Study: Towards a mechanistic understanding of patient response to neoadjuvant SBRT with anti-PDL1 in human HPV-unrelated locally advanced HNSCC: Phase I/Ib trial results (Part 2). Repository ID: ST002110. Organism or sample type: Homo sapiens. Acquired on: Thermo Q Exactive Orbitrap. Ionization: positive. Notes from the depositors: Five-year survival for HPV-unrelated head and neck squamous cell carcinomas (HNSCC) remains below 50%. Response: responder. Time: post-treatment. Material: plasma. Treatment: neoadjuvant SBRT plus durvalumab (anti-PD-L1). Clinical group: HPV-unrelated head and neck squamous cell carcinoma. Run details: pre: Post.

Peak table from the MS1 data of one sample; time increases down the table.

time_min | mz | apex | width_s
2.94 | 103.075 | 1.4e3 | 8
2.94 | 114.074 | 1.2e3 | 5
2.94 | 130.050 | 1.0e3 | 4
2.95 | 90.507 | 4.9e3 | 5
2.95 | 98.919 | 2.1e3 | 4
2.95 | 248.170 | 2.0e3 | 3
2.95 | 89.115 | 1.5e3 | 7
2.96 | 797.082 | 2.1e3 | 8
2.97 | 226.180 | 7.8e3 | 3
2.97 | 354.336 | 4.2e3 | 2
2.97 | 540.446 | 3.5e3 | 4
2.97 | 212.201 | 2.2e3 | 6
2.97 | 142.123 | 1.6e3 | 6
2.97 | 105.953 | 5.0e4 | 9
2.97 | 84.057 | 1.0e4 | 5
2.97 | 140.904 | 3.0e3 | 7
2.97 | 182.018 | 2.1e3 | 31
2.97 | 129.102 | 1.7e3 | 5
2.97 | 584.474 | 1.6e3 | 4
2.97 | 192.138 | 1.6e3 | 19
2.97 | 140.107 | 1.6e3 | 4
2.97 | 116.082 | 1.5e3 | 7
2.97 | 70.048 | 1.3e3 | 4
2.98 | 102.066 | 1.8e4 | 38
2.98 | 203.934 | 2.9e3 | 13
2.98 | 570.355 | 2.7e3 | 9
2.98 | 148.935 | 1.8e3 | 2
2.98 | 139.087 | 1.3e3 | 4
2.99 | 102.074 | 1.7e4 | 63
2.99 | 216.923 | 1.6e3 | 7
3.00 | 366.336 | 8.3e3 | 2
3.00 | 785.084 | 2.5e3 | 4
3.00 | 153.044 | 1.8e3 | 11
3.00 | 185.988 | 1.6e3 | 2
3.00 | 172.103 | 1.5e3 | 10
3.01 | 125.107 | 1.6e3 | 5
3.02 | 130.086 | 2.3e3 | 5
3.02 | 78.031 | 1.2e3 | 10
3.03 | 179.093 | 1.6e4 | 2
3.03 | 228.196 | 1.6e4 | 5
